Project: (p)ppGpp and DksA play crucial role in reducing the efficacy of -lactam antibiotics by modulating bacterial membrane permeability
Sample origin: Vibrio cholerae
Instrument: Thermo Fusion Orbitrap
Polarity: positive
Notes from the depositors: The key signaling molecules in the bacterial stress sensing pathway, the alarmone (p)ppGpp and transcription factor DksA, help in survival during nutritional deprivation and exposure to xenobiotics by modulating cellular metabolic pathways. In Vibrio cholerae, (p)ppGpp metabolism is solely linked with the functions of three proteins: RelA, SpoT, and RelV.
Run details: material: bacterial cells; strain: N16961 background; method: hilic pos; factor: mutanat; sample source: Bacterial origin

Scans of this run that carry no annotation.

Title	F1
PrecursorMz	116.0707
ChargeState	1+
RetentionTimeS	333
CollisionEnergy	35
mz,Height
70.0656,100
116.0712,12
$$$$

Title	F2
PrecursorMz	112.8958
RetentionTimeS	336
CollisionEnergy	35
mz,Height
55.9129,12
68.9039,12
72.0812,100
79.9923,12
97.1235,12
112.8961,33
$$$$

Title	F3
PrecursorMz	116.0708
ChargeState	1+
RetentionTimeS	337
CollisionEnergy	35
mz,Height
70.0656,100
116.0712,12
$$$$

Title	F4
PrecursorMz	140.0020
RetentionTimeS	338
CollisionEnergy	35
mz,Height
79.5364,39
80.9452,41
86.2404,37
87.7604,35
98.9845,100
110.7251,38
120.3921,38
$$$$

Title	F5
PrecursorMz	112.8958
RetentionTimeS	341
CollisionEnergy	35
mz,Height
50.3049,9
53.4614,11
59.2087,8
62.1365,10
72.0813,100
81.2510,9
109.5637,9
112.8961,27
$$$$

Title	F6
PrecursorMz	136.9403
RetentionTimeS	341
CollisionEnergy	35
mz,Height
81.0703,100
119.0355,97
125.1574,66
131.9540,63
$$$$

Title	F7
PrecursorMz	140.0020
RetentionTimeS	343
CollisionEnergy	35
mz,Height
68.7211,73
69.0338,97
83.8891,88
86.3751,87
86.7454,96
106.7066,100
$$$$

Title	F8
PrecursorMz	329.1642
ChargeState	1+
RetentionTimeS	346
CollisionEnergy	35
mz,Height
85.0763,73
89.1074,40
98.9844,54
100.0762,74
112.8963,72
121.1054,36
131.9052,39
149.9915,69
150.0078,38
184.1450,100
231.0245,41
$$$$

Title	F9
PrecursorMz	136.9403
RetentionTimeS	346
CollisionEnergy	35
mz,Height
60.9371,90
66.9485,83
81.0703,100
$$$$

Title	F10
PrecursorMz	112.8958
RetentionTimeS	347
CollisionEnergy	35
mz,Height
64.9818,13
72.0811,100
112.8962,20
$$$$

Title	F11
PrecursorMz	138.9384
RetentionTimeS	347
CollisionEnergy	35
mz,Height
69.0338,100
110.8533,59
115.0988,59
117.1592,49
$$$$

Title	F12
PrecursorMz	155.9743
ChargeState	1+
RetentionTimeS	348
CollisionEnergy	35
mz,Height
50.5431,28
51.4332,30
78.4970,33
85.6278,29
102.7198,31
114.0918,100
115.8671,27
$$$$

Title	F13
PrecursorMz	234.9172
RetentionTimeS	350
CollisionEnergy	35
mz,Height
56.7419,14
74.8647,15
75.1893,15
76.2753,15
80.6424,15
83.5744,15
85.4473,14
87.2119,21
88.8240,15
88.8357,13
101.0602,76
117.1923,18
136.9407,100
173.5476,39
190.6398,15
199.9552,17
$$$$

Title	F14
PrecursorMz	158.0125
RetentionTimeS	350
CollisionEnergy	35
mz,Height
58.0654,100
70.0653,31
84.0171,35
99.0330,32
100.1346,30
114.1283,30
$$$$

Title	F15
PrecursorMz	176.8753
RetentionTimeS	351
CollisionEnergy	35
mz,Height
70.9063,28
96.1121,40
96.9768,33
118.0866,62
148.9671,32
176.8758,100
$$$$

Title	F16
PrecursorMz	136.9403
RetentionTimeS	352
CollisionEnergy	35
mz,Height
85.0925,69
114.1126,65
119.0353,100
$$$$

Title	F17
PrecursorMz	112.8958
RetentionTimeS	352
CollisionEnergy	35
mz,Height
54.9984,11
55.9389,11
72.0812,100
112.8962,15
$$$$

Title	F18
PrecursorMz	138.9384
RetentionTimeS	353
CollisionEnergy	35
mz,Height
51.0961,50
69.0339,100
74.5774,51
79.1823,50
104.6835,49
120.2808,44
$$$$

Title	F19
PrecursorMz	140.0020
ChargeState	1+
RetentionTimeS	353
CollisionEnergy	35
mz,Height
50.2133,68
69.0338,100
70.4369,61
78.5592,59
80.0077,64
$$$$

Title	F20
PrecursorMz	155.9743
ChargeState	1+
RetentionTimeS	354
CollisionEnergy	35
mz,Height
50.2454,30
52.5351,27
54.5192,35
63.6469,31
76.7075,30
83.3154,34
96.4700,31
114.0918,100
133.0972,30
152.3908,29
$$$$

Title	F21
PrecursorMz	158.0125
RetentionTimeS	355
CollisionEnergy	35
mz,Height
58.0655,98
64.0307,43
76.9509,46
77.9133,42
111.0558,100
119.9000,43
147.0903,43
$$$$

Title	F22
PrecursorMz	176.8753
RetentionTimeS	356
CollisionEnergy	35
mz,Height
52.6058,29
52.8854,32
57.8095,34
63.6878,30
65.0385,25
70.0020,31
80.3942,29
120.8213,33
148.8824,36
173.5477,100
$$$$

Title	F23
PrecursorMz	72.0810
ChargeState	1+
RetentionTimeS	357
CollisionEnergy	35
mz,Height
65.0338,1
72.0812,100
$$$$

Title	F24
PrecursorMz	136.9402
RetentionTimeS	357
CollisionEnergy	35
mz,Height
59.0367,43
64.0231,40
67.0194,39
79.0046,38
119.0357,100
$$$$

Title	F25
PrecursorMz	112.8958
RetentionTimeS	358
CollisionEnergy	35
mz,Height
66.7084,9
67.6550,10
68.7131,10
69.8428,9
72.0812,100
84.7001,11
86.8472,11
112.8959,9
$$$$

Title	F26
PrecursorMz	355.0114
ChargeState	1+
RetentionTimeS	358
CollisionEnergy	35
mz,Height
56.9302,12
57.0743,11
59.0854,11
92.9604,13
103.0757,22
104.9679,12
143.0820,12
247.0933,14
294.9916,20
309.0077,16
355.0125,100
$$$$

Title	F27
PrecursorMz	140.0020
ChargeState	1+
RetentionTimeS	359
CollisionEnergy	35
mz,Height
60.0197,13
81.0452,100
88.1188,12
122.0714,18
$$$$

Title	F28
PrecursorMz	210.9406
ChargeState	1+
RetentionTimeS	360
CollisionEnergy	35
mz,Height
59.0495,100
60.0528,12
63.0610,9
81.9408,11
123.8570,10
165.1931,11
$$$$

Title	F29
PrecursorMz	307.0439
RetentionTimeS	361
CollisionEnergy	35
mz,Height
50.0571,70
70.0287,83
117.9960,91
119.8465,74
149.0239,100
245.1597,76
$$$$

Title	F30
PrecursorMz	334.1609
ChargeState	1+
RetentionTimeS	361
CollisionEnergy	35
mz,Height
72.0811,100
114.9449,38
205.1194,34
218.2406,32
303.2965,40
$$$$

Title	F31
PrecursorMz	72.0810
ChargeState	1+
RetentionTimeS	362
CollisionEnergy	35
mz,Height
72.0813,100
$$$$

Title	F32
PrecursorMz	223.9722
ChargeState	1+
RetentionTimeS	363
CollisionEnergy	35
mz,Height
53.9508,59
94.9300,56
175.1817,56
223.9730,100
$$$$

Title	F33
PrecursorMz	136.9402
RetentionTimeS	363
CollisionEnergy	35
mz,Height
80.9605,100
81.0702,99
108.0912,81
123.8887,80
131.9906,82
133.9408,80
$$$$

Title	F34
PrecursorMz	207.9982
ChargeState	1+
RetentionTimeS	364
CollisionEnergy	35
mz,Height
55.2389,72
57.0903,73
64.6273,81
71.2907,73
73.3005,73
74.0604,100
76.8578,85
82.6467,87
91.9881,84
123.4631,75
125.3037,80
137.4660,71
148.3727,68
170.5348,67
$$$$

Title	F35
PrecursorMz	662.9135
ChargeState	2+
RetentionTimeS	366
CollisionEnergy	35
mz,Height
69.0701,1
70.0654,2
72.0810,2
84.0813,7
86.0969,37
87.1000,1
127.0870,2
129.1028,7
155.0820,1
157.1337,2
159.0771,1
185.1287,1
187.0720,2
199.1814,13
200.1846,1
226.1558,1
227.1763,5
228.1704,1
232.8718,1
244.1666,3
258.1093,4
300.1562,3
301.1886,5
371.1945,2
414.2729,1
470.2601,1
514.3138,2
515.3214,3
549.8337,4
550.3337,2
606.3762,2
614.3907,3
615.3922,1
662.9164,100
742.4854,3
774.0005,1
$$$$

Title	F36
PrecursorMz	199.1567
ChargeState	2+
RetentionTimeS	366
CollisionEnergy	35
mz,Height
50.3396,8
58.0655,100
61.0811,11
74.0969,71
81.0702,27
81.1824,9
81.1851,9
83.2754,8
90.8740,8
98.9759,9
100.0761,20
108.5540,10
116.9726,14
116.9864,8
123.1173,29
139.6764,8
146.3944,9
199.1572,19
245.7071,8
248.6480,9
250.1235,9
257.3698,8
258.1712,49
265.1518,8
$$$$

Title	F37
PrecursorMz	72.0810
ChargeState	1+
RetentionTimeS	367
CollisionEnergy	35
mz,Height
66.9228,1
72.0813,100
$$$$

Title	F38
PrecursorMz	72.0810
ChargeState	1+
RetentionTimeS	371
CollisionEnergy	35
mz,Height
55.0544,1
72.0812,100
$$$$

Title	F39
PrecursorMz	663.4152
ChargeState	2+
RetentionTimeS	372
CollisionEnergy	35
mz,Height
53.3543,9
55.5738,8
80.2354,9
85.3812,8
86.0968,40
173.5466,19
180.0793,9
180.6070,8
199.1812,16
258.1094,12
272.7993,9
340.0220,10
383.1403,10
625.1432,9
663.4161,100
1210.7704,13
$$$$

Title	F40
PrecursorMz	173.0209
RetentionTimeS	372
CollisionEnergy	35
mz,Height
57.0337,3
70.0656,57
98.9847,100
$$$$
